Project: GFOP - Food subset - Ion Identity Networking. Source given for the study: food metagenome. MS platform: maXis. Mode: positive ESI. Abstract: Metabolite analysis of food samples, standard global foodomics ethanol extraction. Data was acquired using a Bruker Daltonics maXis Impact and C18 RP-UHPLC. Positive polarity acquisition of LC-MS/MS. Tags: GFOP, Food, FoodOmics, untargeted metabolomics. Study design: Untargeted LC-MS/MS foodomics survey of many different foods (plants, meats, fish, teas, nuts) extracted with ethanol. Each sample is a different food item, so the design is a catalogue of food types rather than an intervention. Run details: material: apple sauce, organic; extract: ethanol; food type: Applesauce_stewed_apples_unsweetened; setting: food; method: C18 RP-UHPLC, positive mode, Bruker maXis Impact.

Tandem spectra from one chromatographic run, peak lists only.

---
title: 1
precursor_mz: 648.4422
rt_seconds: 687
ions:
  174.0725: 22
  389.2446: 48
  409.2571: 22
  447.2930: 34
  648.4411: 999

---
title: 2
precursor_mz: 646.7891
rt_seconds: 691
ions:
  186.1187: 563
  409.2744: 999
  467.3116: 781
  563.3788: 749
  621.4131: 704
  632.4155: 500

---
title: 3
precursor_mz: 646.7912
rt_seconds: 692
ions:
  380.2498: 779
  438.2887: 999
  447.2967: 845
  467.3062: 602
  481.3149: 602
  563.3898: 823
  632.4209: 933
  643.6222: 595

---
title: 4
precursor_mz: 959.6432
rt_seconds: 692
ions:
  99.0853: 28
  117.0927: 24
  200.1258: 26
  233.1743: 24
  475.2923: 35
  533.3271: 33
  591.3781: 25
  649.4165: 36
  679.4702: 32
  708.4497: 24
  765.4941: 25
  824.5462: 38
  957.6486: 29
  959.6387: 999

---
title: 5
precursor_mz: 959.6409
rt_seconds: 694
ions:
  99.0839: 32
  533.3448: 23
  823.5355: 22
  957.6567: 43
  959.6396: 999

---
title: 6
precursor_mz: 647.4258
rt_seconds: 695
ions:
  133.9762: 221
  337.1071: 230
  647.4300: 999

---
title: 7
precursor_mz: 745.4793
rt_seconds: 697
ions:
  148.9990: 999
  167.0105: 100
  465.2392: 64
  467.2539: 98
  597.4902: 173
  598.4932: 93
  599.5028: 171
  600.5068: 119
  601.5116: 160
  619.4705: 493
  620.4772: 240
  621.4872: 304
  622.4918: 81
  745.4779: 605

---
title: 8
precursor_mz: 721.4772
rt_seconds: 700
ions:
  148.9988: 999
  167.0092: 117
  263.2414: 68
  337.2716: 90
  441.2399: 100
  467.2524: 121
  573.4864: 330
  574.4933: 163
  595.4689: 577
  596.4721: 266
  597.4871: 248
  599.5045: 540
  719.4498: 88
  721.4779: 969

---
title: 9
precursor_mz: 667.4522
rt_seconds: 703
ions:
  117.0913: 19
  409.2752: 41
  438.2885: 18
  438.7978: 18
  447.2924: 20
  651.4328: 19
  651.7610: 25
  652.1182: 16
  667.4528: 999

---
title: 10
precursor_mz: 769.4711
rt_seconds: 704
ions:
  170.9803: 24
  325.2144: 114
  433.2160: 21
  467.2564: 82
  489.2357: 113
  490.2441: 42
  599.5093: 88
  600.5098: 28
  767.4656: 101
  769.4775: 999

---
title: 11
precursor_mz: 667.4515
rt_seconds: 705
ions:
  215.1494: 11
  409.2642: 18
  438.2860: 18
  447.2992: 18
  467.3177: 17
  467.8033: 13
  505.3410: 13
  568.3777: 13
  651.4358: 25
  651.7665: 26
  667.4526: 999

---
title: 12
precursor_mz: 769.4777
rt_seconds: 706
ions:
  170.9809: 30
  183.0448: 15
  325.2139: 96
  326.2161: 26
  337.2756: 12
  467.2534: 92
  468.2536: 15
  489.2377: 114
  490.2401: 15
  599.5048: 62
  600.5045: 22
  767.4543: 39
  769.4757: 999

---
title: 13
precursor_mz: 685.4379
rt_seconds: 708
ions:
  685.4382: 999

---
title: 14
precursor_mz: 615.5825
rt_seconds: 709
ions:
  612.3963: 26
  615.5800: 999

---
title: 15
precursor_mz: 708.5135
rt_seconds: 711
ions:
  439.2078: 133
  495.2667: 702
  496.2714: 234
  497.2804: 54
  551.3301: 999
  552.3341: 326
  553.3257: 38
  607.3939: 985
  608.3965: 398
  609.3965: 88
  663.4541: 952
  664.4580: 438
  665.4595: 106
  705.4664: 37

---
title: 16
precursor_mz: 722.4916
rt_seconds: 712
ions:
  148.9993: 333
  263.2386: 118
  337.2769: 129
  495.2671: 95
  551.3303: 127
  573.4913: 95
  595.4731: 192
  597.4885: 84
  599.5042: 823
  600.5097: 243
  607.3962: 107
  685.4363: 999
  686.4426: 222
  722.4875: 94

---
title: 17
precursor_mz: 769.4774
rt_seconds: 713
ions:
  101.0725: 12
  109.0774: 18
  110.0725: 22
  170.9801: 49
  325.2120: 137
  326.2160: 28
  467.2548: 98
  468.2567: 23
  489.2378: 123
  490.2407: 37
  599.5035: 44
  600.5023: 20
  767.4643: 28
  769.4766: 999

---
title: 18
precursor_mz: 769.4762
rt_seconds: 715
ions:
  110.0716: 8
  170.9790: 38
  325.2143: 122
  326.2147: 34
  327.2154: 8
  433.2182: 16
  467.2558: 112
  468.2561: 33
  489.2389: 112
  490.2434: 41
  599.5037: 44
  600.4957: 19
  767.4575: 33
  769.4771: 999

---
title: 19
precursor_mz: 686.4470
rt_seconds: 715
ions:
  175.1333: 26
  670.7812: 34
  671.1202: 35
  671.4529: 63
  683.4348: 26
  684.3915: 27
  684.4354: 32
  686.4505: 999

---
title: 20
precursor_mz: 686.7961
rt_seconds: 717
ions:
  87.0436: 26
  365.2246: 31
  452.2841: 32
  475.2887: 28
  670.7844: 55
  671.1137: 40
  671.4643: 31
  686.7949: 999

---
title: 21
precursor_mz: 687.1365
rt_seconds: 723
ions:
  215.1491: 15
  380.2510: 14
  389.2527: 25
  409.2651: 14
  447.2958: 18
  467.2876: 15
  525.3503: 21
  616.5017: 27
  670.7774: 25
  685.4351: 122
  687.1375: 999

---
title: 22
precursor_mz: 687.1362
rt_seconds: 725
ions:
  409.2619: 20
  438.2950: 25
  447.2898: 22
  467.2920: 23
  621.4297: 15
  671.1153: 15
  684.4579: 22
  685.4414: 85
  687.1365: 999

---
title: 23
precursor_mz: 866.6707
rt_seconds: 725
ions:
  866.4778: 17
  866.5372: 20
  866.6711: 999

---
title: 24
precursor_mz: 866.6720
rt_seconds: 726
ions:
  383.3703: 10
  866.6716: 999

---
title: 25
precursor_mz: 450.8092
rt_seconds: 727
ions:
  228.2303: 220
  449.1999: 999
  449.2904: 220

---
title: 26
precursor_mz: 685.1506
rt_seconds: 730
ions:
  438.2939: 190
  615.4966: 999
  616.5011: 380
  683.3894: 215
  683.4407: 310

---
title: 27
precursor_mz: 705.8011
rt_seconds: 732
ions:
  690.1215: 48
  690.4694: 68
  705.8032: 999

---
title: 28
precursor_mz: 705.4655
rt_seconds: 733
ions:
  690.1390: 78
  690.4688: 92
  690.7928: 52
  705.4679: 999

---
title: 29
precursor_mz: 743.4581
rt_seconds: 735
ions:
  148.9985: 999
  167.0081: 110
  263.2368: 63
  465.2374: 54
  467.2561: 197
  468.2573: 35
  485.2619: 51
  487.2180: 39
  599.5066: 612
  600.5092: 180
  619.4698: 35
  621.4878: 885
  622.4937: 190
  743.4615: 436

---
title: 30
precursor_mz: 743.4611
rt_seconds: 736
ions:
  123.1175: 46
  148.9984: 999
  167.0097: 93
  263.2404: 102
  465.2383: 88
  467.2539: 214
  485.2596: 46
  599.5056: 532
  600.5101: 147
  621.4877: 796
  622.4896: 164
  639.5033: 46
  676.5862: 43
  743.4630: 449
